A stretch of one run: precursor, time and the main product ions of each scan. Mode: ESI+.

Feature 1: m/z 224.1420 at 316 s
ProductMz	rel. int.
79.0554	107
93.0711	286
97.9691	46
101.9492	161
121.0653	286
142.9774	54
165.0554	1000
166.0583	120

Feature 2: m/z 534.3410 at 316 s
ProductMz	rel. int.
104.1056	310
104.1158	117
184.0733	599
498.2993	137
498.3163	44
516.3073	1000
517.3083	267
518.3132	58
519.3285	52

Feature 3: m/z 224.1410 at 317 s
ProductMz	rel. int.
79.0540	68
91.0543	45
93.0701	302
101.9496	178
119.0496	48
121.0647	280
165.0551	1000
166.0577	83

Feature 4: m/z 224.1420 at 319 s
ProductMz	rel. int.
79.0547	53
93.0700	312
97.9695	40
101.9500	123
119.0511	43
121.0660	276
165.0556	1000
166.0592	136

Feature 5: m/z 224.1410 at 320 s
ProductMz	rel. int.
58.0640	56
79.0544	78
93.0701	349
101.9502	193
119.0504	44
121.0659	343
138.9723	40
165.0551	1000
166.0570	135

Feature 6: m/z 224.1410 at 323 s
ProductMz	rel. int.
79.0540	93
93.0699	370
97.9679	48
101.9506	252
119.0488	42
121.0666	295
165.0555	1000
166.0593	90
207.0329	83
208.0333	55

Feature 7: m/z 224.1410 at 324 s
ProductMz	rel. int.
58.0666	46
60.0795	46
79.0548	62
93.0709	247
101.9511	162
119.0472	60
121.0659	271
165.0549	1000
166.0574	109
207.0335	221

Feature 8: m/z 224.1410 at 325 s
ProductMz	rel. int.
79.0553	92
93.0702	297
97.9687	50
101.9509	147
121.0652	275
165.0552	1000
166.0600	142
207.0322	42

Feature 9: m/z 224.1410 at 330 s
ProductMz	rel. int.
58.0653	60
79.0541	75
93.0706	289
101.9498	166
121.0651	291
122.0692	60
165.0553	1000
166.0580	106

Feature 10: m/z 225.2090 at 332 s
ProductMz	rel. int.
83.0859	129
93.0707	50
100.1128	1000
101.1166	79
121.0649	55
143.1185	317
165.0553	184

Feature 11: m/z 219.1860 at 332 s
ProductMz	rel. int.
58.0649	65
118.9143	56
118.9242	68
119.0501	192
135.0466	54
136.9316	1000
138.9647	67
163.0404	160
178.1229	271
203.1417	304

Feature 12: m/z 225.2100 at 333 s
ProductMz	rel. int.
83.0856	114
93.0708	85
100.1128	1000
101.1161	61
101.9514	43
121.0655	56
143.1185	306
165.0557	144

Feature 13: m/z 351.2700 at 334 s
ProductMz	rel. int.
133.1017	159
135.1184	163
147.1179	249
149.1324	113
159.1179	125
161.1332	226
241.1927	292
241.2045	94
259.2061	1000
260.2072	197

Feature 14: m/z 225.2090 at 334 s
ProductMz	rel. int.
79.0544	74
83.0856	137
93.0701	281
100.1130	1000
101.1163	60
101.9500	189
121.0660	239
143.1190	341
165.0551	740
166.0593	199

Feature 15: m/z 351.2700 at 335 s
ProductMz	rel. int.
133.1018	147
135.1187	184
147.1174	258
149.1340	88
159.1168	101
161.1319	222
231.2141	101
241.1948	306
259.2066	1000
260.2085	169

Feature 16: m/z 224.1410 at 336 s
ProductMz	rel. int.
79.0544	139
83.0852	72
93.0707	270
100.1124	477
101.9501	168
121.0658	301
143.1188	107
165.0555	1000
166.0604	116

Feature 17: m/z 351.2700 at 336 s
ProductMz	rel. int.
133.1022	107
135.1171	182
147.1164	433
149.1333	152
161.1363	142
175.1491	191
241.1950	327
259.2047	1000
260.2096	220
351.2656	110

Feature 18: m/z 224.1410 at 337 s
ProductMz	rel. int.
79.0540	89
93.0708	346
100.1130	223
101.9512	158
121.0654	326
143.1183	73
165.0557	1000
166.0596	134

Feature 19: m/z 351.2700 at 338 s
ProductMz	rel. int.
133.1008	141
135.1170	180
147.1178	224
149.1337	117
161.1339	246
175.1486	144
241.1954	341
242.1993	102
259.2062	1000
260.2090	186

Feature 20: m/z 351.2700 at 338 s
ProductMz	rel. int.
121.1011	114
133.1013	108
135.1187	163
147.1169	241
149.1339	121
161.1327	200
175.1488	153
241.1957	326
259.2058	1000
260.2093	236

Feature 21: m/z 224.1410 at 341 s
ProductMz	rel. int.
58.0643	54
79.0536	76
93.0702	333
100.1121	144
101.9497	179
121.0655	327
122.0691	41
143.1194	48
165.0556	1000
166.0580	121

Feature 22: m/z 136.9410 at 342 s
ProductMz	rel. int.
80.9747	211
98.9616	389
98.9854	1000

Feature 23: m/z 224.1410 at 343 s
ProductMz	rel. int.
79.0548	74
91.0542	45
93.0704	241
97.9680	42
100.1117	96
101.9511	169
121.0651	273
165.0551	1000
166.0583	81

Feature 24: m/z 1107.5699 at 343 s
ProductMz	rel. int.
419.3223	137
437.3442	251
455.3553	100
493.1175	1000
494.1159	171
497.3655	132
613.4166	88
637.3984	294
638.4085	130
994.4805	83

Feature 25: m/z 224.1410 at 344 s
ProductMz	rel. int.
79.0537	62
93.0699	340
100.1127	116
101.9510	134
119.0498	54
121.0656	263
165.0550	1000
166.0581	89

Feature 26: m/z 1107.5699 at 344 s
ProductMz	rel. int.
277.0812	342
493.1109	1000
494.1213	354
529.3705	207
620.6780	221
637.3856	163
638.3505	154
638.4025	190
691.3755	165
900.7780	185

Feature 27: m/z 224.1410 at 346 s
ProductMz	rel. int.
79.0548	52
93.0706	395
100.1131	123
101.9498	188
121.0655	224
165.0552	1000
166.0596	107

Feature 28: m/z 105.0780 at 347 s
ProductMz	rel. int.
65.0396	93
77.0390	839
78.0433	65
79.0557	1000
80.0595	139
81.0712	97
103.0556	891

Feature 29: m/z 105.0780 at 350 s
ProductMz	rel. int.
66.0380	97
76.0002	195
77.0404	367
79.0538	1000
81.0736	138
93.0431	140
103.0559	209

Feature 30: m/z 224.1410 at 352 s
ProductMz	rel. int.
58.0660	62
79.0540	84
93.0703	375
100.1133	89
101.9502	220
121.0655	319
143.1176	51
165.0555	1000
166.0604	125

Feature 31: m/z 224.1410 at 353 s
ProductMz	rel. int.
79.0536	68
93.0704	300
100.1148	88
101.9508	121
119.0483	61
121.0655	305
143.1181	41
165.0552	1000
166.0579	120

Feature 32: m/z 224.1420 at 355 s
ProductMz	rel. int.
79.0544	83
93.0709	260
100.1132	111
101.9505	161
119.0501	45
121.0655	260
122.0692	51
143.1181	50
165.0553	1000
166.0574	83

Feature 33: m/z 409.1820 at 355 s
ProductMz	rel. int.
177.0573	820
214.9475	715
251.1630	641
264.0849	832
272.8438	620
288.0393	719
289.1030	1000
301.1462	652
311.0642	652
369.1506	652

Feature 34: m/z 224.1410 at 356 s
ProductMz	rel. int.
79.0549	73
93.0702	269
100.1128	61
101.9499	196
119.0488	69
121.0650	290
165.0553	1000
166.0583	107

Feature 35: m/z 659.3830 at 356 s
ProductMz	rel. int.
207.1007	194
269.1347	181
283.1513	1000
315.1855	220
359.2065	228
537.1324	354
538.1232	128
555.1411	95
597.3256	144
598.3315	134

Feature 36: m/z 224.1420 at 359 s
ProductMz	rel. int.
79.0538	109
93.0700	292
100.1118	64
101.9501	165
119.0500	63
121.0654	315
165.0549	1000
166.0558	116

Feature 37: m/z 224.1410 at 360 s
ProductMz	rel. int.
79.0554	116
93.0702	354
100.1133	55
101.9489	173
121.0649	365
165.0548	1000
166.0584	120

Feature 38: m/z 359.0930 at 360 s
ProductMz	rel. int.
313.0340	51
328.0569	501
329.0573	131
343.0391	45
344.0516	1000
345.0569	189

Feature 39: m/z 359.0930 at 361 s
ProductMz	rel. int.
236.8554	41
300.0645	72
328.0566	570
329.0277	46
329.0639	47
343.0422	52
344.0523	1000
345.0543	139

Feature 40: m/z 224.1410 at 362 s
ProductMz	rel. int.
79.0542	105
93.0701	291
100.1125	42
101.9510	153
119.0486	51
121.0652	307
165.0549	1000
166.0569	67

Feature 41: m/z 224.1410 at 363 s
ProductMz	rel. int.
58.0652	45
79.0554	109
93.0705	376
100.1119	78
101.9498	165
119.0483	60
121.0656	383
122.0670	46
165.0558	1000
166.0585	102

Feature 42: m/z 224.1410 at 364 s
ProductMz	rel. int.
79.0539	64
91.0541	62
93.0703	311
100.1121	61
101.9509	149
119.0487	45
121.0656	292
165.0557	1000
166.0583	69

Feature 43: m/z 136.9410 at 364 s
ProductMz	rel. int.
80.9733	250
98.9619	325
98.9848	1000

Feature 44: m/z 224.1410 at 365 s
ProductMz	rel. int.
58.0637	45
79.0545	75
93.0700	315
100.1119	59
101.9502	192
121.0653	286
137.9655	47
165.0547	1000
166.0578	96

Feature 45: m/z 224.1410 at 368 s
ProductMz	rel. int.
79.0542	72
93.0709	321
100.1116	60
101.9501	115
119.0500	44
121.0651	314
165.0550	1000
166.0602	82

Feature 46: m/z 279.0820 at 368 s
ProductMz	rel. int.
81.0353	140
123.0422	338
152.9008	151
154.9040	169
156.8904	497
195.9297	1000
197.9248	852
199.0276	141
201.0443	500
226.1496	152

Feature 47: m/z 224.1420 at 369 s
ProductMz	rel. int.
58.0645	48
79.0548	81
93.0698	363
100.1130	44
101.9496	164
119.0489	51
121.0654	453
142.9760	43
165.0549	1000
166.0572	134

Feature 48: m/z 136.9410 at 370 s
ProductMz	rel. int.
80.9738	209
98.9619	512
98.9837	1000
110.0737	41

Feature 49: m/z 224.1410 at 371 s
ProductMz	rel. int.
58.0660	48
60.0817	45
79.0540	69
93.0703	303
94.0736	51
100.1134	76
101.9516	191
121.0655	298
165.0551	1000
166.0617	83

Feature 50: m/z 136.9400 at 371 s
ProductMz	rel. int.
80.9742	201
93.0714	53
98.9617	463
98.9849	1000

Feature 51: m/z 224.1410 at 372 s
ProductMz	rel. int.
79.0555	120
91.0548	41
93.0701	354
100.1116	74
101.9503	182
119.0491	47
121.0656	283
165.0552	1000
166.0587	124

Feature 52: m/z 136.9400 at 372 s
ProductMz	rel. int.
80.9737	196
93.0694	103
98.9614	437
98.9851	1000

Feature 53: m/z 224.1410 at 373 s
ProductMz	rel. int.
58.0647	53
79.0545	79
93.0709	336
100.1119	64
101.9513	200
119.0496	53
121.0649	288
165.0558	1000
166.0570	95

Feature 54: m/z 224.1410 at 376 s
ProductMz	rel. int.
79.0541	79
93.0701	267
101.9504	142
121.0653	259
165.0554	1000
166.0585	71

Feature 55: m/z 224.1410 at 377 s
ProductMz	rel. int.
79.0545	102
93.0703	334
100.1118	65
101.9504	157
121.0658	251
165.0555	1000
166.0596	104

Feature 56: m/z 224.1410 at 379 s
ProductMz	rel. int.
60.0811	43
79.0546	79
93.0703	394
100.1130	54
101.9513	183
119.0489	49
121.0656	290
142.9768	50
165.0551	1000
166.0588	100

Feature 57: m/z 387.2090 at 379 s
ProductMz	rel. int.
105.0697	150
175.0144	130
231.0799	51
275.0674	70
331.1305	1000
332.1328	182

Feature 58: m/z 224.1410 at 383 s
ProductMz	rel. int.
58.0655	52
79.0540	103
93.0703	439
101.9502	165
119.0490	52
121.0656	349
165.0548	1000
166.0592	101

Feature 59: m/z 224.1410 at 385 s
ProductMz	rel. int.
79.0541	111
93.0710	303
100.1119	75
101.9514	143
121.0656	356
165.0553	1000
166.0595	57

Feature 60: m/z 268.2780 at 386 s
ProductMz	rel. int.
95.0827	566
113.0591	278
119.0547	1000
122.0682	305
134.0798	278
135.0804	447
137.0960	294
184.0811	318
228.2350	314
251.1975	728

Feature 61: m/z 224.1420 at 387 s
ProductMz	rel. int.
79.0544	65
93.0708	276
100.1127	66
101.9503	147
121.0658	216
165.0553	1000
166.0587	87

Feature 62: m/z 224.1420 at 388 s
ProductMz	rel. int.
79.0534	83
93.0705	287
100.1129	49
101.9511	131
119.0523	49
121.0653	339
165.0551	1000
166.0583	117

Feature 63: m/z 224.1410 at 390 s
ProductMz	rel. int.
79.0551	92
93.0713	302
100.1130	40
101.9507	68
119.0481	41
121.0656	255
165.0556	1000
166.0604	97

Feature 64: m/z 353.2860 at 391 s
ProductMz	rel. int.
95.0864	100
109.1019	102
121.1019	105
135.1178	128
149.1337	109
163.1486	106
173.1339	106
243.2109	206
261.2216	1000
262.2252	200

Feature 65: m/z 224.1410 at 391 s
ProductMz	rel. int.
79.0545	92
93.0708	294
101.9509	84
121.0650	333
165.0559	1000
166.0592	103

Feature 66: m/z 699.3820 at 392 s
ProductMz	rel. int.
699.3569	1000
699.4364	19

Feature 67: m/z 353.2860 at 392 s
ProductMz	rel. int.
95.0867	104
109.1011	97
121.1019	93
135.1171	121
149.1329	140
163.1480	95
173.1332	107
243.2120	230
261.2212	1000
262.2253	211

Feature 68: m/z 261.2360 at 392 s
ProductMz	rel. int.
95.0853	155
107.0860	367
119.0486	277
119.0866	179
121.1015	398
135.1176	393
136.9322	1000
149.1347	294
173.1367	219
243.2100	534

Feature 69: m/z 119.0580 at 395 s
ProductMz	rel. int.
58.0654	604
59.0732	888
65.0410	254
67.0531	191
77.0373	1000
91.0557	349
93.0697	545

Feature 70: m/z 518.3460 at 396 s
ProductMz	rel. int.
104.1076	643
184.0739	1000
185.0766	64
258.1113	40
500.3130	277
501.3161	94

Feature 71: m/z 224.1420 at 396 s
ProductMz	rel. int.
58.0648	43
79.0540	74
93.0698	311
100.1129	47
101.9519	113
121.0651	332
165.0559	1000
166.0610	78

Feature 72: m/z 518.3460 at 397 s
ProductMz	rel. int.
104.1076	646
184.0740	1000
185.0769	59
500.3137	259
501.3178	77

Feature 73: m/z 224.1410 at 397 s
ProductMz	rel. int.
58.0646	56
79.0529	111
91.0556	41
93.0705	366
101.9509	117
119.0514	52
121.0657	352
165.0559	1000
166.0601	117

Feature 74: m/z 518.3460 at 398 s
ProductMz	rel. int.
104.1076	576
105.1115	42
184.0736	1000
185.0760	55
335.2573	55
500.3137	221
501.3142	68

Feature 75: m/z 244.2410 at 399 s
ProductMz	rel. int.
57.0735	83
62.0598	985
71.0856	108
95.0870	158
109.1021	204
124.0863	369
183.1745	124
226.2162	225
227.2015	1000
228.2094	244

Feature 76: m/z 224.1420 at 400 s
ProductMz	rel. int.
79.0559	82
91.0552	46
93.0699	351
100.1137	41
101.9499	127
121.0655	262
122.0672	42
165.0553	1000
166.0585	119

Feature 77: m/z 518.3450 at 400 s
ProductMz	rel. int.
88.0418	85
104.1077	507
106.0532	76
184.0721	1000
185.0779	42
261.2185	65
335.2590	389
336.2598	122
500.3116	193
501.3097	61

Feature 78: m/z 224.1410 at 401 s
ProductMz	rel. int.
60.0816	52
79.0549	68
93.0705	344
101.9506	160
121.0657	342
141.9361	41
165.0555	1000
166.0589	78

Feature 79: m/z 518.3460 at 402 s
ProductMz	rel. int.
88.0396	93
104.1074	588
106.0523	112
184.0741	1000
185.0778	98
261.2240	168
335.2596	584
348.2587	108
500.3166	216
501.3151	101

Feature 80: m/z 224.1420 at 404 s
ProductMz	rel. int.
58.0649	56
60.0800	52
79.0542	60
93.0699	393
101.9508	181
121.0648	356
138.9723	46
165.0553	1000
166.0596	92

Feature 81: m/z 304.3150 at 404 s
ProductMz	rel. int.
91.0544	428
139.0376	129
181.0498	65
212.2374	1000
213.2373	109
276.1068	102

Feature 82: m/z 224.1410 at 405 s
ProductMz	rel. int.
58.0649	54
79.0540	105
93.0705	267
100.1132	45
101.9500	122
121.0655	245
165.0549	1000
166.0591	97

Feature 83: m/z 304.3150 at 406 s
ProductMz	rel. int.
91.0547	450
92.0575	52
139.0398	215
181.0531	135
195.0320	55
212.2374	1000
213.2413	96
259.1599	42

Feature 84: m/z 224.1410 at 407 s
ProductMz	rel. int.
58.0655	50
79.0541	87
93.0708	359
94.0743	54
99.9694	54
100.1116	51
101.9504	158
121.0644	317
165.0550	1000
166.0592	88

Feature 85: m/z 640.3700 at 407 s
ProductMz	rel. int.
152.0700	146
188.0910	100
337.2738	437
538.2940	281
539.2979	99
556.3027	1000
557.3085	331
586.3111	144
604.3239	278
622.3333	147

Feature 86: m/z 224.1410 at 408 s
ProductMz	rel. int.
58.0640	41
79.0536	73
91.0552	55
93.0701	330
100.1123	41
101.9507	119
121.0655	358
165.0553	1000
166.0577	100

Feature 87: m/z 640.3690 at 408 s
ProductMz	rel. int.
206.1056	80
337.2732	459
338.2764	113
538.2933	281
556.3040	1000
557.3066	336
558.3056	98
586.3114	130
604.3234	190
622.3345	92

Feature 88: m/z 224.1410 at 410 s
ProductMz	rel. int.
58.0662	60
79.0544	55
93.0708	416
101.9502	149
119.0495	49
121.0641	386
165.0554	1000
166.0599	144

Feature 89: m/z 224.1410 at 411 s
ProductMz	rel. int.
79.0547	85
91.0544	46
93.0708	339
100.1128	75
101.9506	116
119.0508	86
121.0651	327
165.0551	1000
166.0595	103

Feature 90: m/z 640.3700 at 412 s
ProductMz	rel. int.
188.0863	217
333.2444	135
337.2724	307
367.2468	153
538.2863	165
556.3026	1000
557.3054	314
622.3369	209
623.4247	176
625.4385	196

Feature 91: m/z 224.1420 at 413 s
ProductMz	rel. int.
60.0798	41
79.0554	81
93.0701	358
100.1110	56
101.9500	125
121.0656	276
165.0556	1000
166.0560	102

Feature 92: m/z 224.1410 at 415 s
ProductMz	rel. int.
79.0542	88
93.0708	444
101.9509	82
119.0491	42
121.0655	310
165.0554	1000
166.0602	92

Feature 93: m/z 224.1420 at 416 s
ProductMz	rel. int.
79.0545	82
93.0703	362
101.9498	122
121.0652	307
165.0553	1000
166.0588	75
207.0333	101

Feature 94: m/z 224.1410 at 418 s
ProductMz	rel. int.
60.0814	41
79.0541	80
93.0705	215
100.1149	63
101.9491	134
121.0657	279
165.0552	1000
166.0577	127
207.0344	68
208.0303	56

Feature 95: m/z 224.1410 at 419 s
ProductMz	rel. int.
60.0812	63
79.0542	71
93.0696	456
101.9507	139
121.0649	309
165.0546	1000
166.0578	118

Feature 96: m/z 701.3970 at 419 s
ProductMz	rel. int.
173.0433	404
184.0732	1000
438.0864	494
458.6982	481
562.3729	648
569.3311	378
657.0491	834
663.0424	455
676.2369	474
686.4230	538

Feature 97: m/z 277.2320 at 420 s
ProductMz	rel. int.
79.0538	174
81.0699	183
93.0708	478
95.0849	252
107.0859	495
121.1019	657
133.1017	212
135.1177	1000
149.1332	443
195.9296	265

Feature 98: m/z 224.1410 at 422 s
ProductMz	rel. int.
60.0809	43
79.0548	69
93.0703	341
94.0735	44
101.9504	158
119.0504	44
121.0656	324
165.0555	1000
166.0579	112

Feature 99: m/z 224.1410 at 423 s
ProductMz	rel. int.
79.0538	75
91.0542	48
93.0707	424
101.9501	122
119.0500	49
121.0657	271
122.0653	56
137.9628	40
165.0558	1000
166.0603	133

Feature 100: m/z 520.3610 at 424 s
ProductMz	rel. int.
104.1079	611
184.0744	1000
185.0770	61
502.3297	244
503.3333	83

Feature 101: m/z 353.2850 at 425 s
ProductMz	rel. int.
95.0870	114
109.1016	135
133.1004	124
135.1176	135
147.1188	99
163.1490	131
243.2101	189
261.2213	1000
262.2216	141
296.2968	101

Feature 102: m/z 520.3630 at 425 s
ProductMz	rel. int.
104.1078	630
184.0742	1000
185.0767	66
502.3290	264
503.3330	80

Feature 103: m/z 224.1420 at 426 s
ProductMz	rel. int.
60.0830	41
79.0555	97
93.0708	345
101.9496	61
119.0504	61
121.0654	305
165.0558	1000
166.0598	115

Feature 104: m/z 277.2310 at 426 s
ProductMz	rel. int.
93.0703	704
95.0858	639
107.0857	609
121.1019	545
135.1179	783
149.1259	311
149.1357	376
195.9308	1000
197.9266	446
201.0477	347

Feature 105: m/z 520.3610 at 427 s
ProductMz	rel. int.
104.1074	595
105.1104	40
184.0739	1000
185.0774	67
502.3311	240
503.3309	89

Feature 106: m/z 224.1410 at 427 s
ProductMz	rel. int.
60.0800	59
79.0546	103
93.0708	264
101.9493	113
119.0498	43
121.0650	274
165.0554	1000
166.0572	91

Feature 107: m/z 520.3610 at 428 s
ProductMz	rel. int.
104.1072	581
184.0738	1000
185.0765	49
502.3292	233
503.3310	68

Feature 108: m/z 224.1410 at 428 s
ProductMz	rel. int.
60.0814	44
79.0534	94
93.0704	369
100.1133	53
101.9498	84
119.0494	44
121.0649	357
165.0553	1000
166.0597	88

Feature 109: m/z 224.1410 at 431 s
ProductMz	rel. int.
79.0539	82
91.0546	41
93.0707	384
94.0730	45
101.9509	57
121.0647	342
122.0694	42
165.0550	1000
166.0579	103

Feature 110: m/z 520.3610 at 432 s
ProductMz	rel. int.
104.1079	437
105.1116	57
184.0742	1000
227.1316	100
245.1421	90
261.2218	91
263.2382	101
337.2755	569
338.2764	147
502.3260	139

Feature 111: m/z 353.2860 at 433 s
ProductMz	rel. int.
95.0861	97
109.1020	91
121.1014	103
123.1174	95
135.1176	122
149.1329	110
173.1330	105
243.2104	210
261.2216	1000
262.2246	213

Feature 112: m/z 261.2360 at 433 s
ProductMz	rel. int.
81.0703	393
93.0708	338
107.0865	356
109.1030	294
121.1018	558
135.1178	678
149.1332	718
161.1326	265
163.1500	486
243.2097	1000

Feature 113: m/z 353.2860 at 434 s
ProductMz	rel. int.
121.1017	102
123.1175	105
135.1167	129
149.1312	137
173.1316	98
187.1122	136
243.2105	228
261.2205	1000
262.2243	227
315.1963	113

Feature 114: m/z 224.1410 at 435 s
ProductMz	rel. int.
58.0658	50
79.0536	131
93.0706	319
101.9511	120
119.0488	45
121.0656	286
165.0551	1000
166.0581	122

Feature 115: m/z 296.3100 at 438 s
ProductMz	rel. int.
95.0842	152
107.0855	182
119.0867	137
177.0163	210
211.1433	129
239.2372	236
256.2654	1000
261.2552	148
279.2202	199
279.2318	456

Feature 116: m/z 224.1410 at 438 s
ProductMz	rel. int.
79.0554	85
93.0708	268
101.9502	93
121.0653	313
165.0552	1000
166.0581	97

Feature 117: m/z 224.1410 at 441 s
ProductMz	rel. int.
79.0545	79
93.0704	306
101.9490	108
121.0655	331
165.0553	1000
166.0581	94

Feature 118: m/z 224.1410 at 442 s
ProductMz	rel. int.
79.0543	104
91.0549	56
93.0699	331
100.1126	42
101.9505	167
119.0495	44
121.0657	283
165.0554	1000
166.0614	69

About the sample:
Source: Camellia sinensis
This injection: material: green tea
Project: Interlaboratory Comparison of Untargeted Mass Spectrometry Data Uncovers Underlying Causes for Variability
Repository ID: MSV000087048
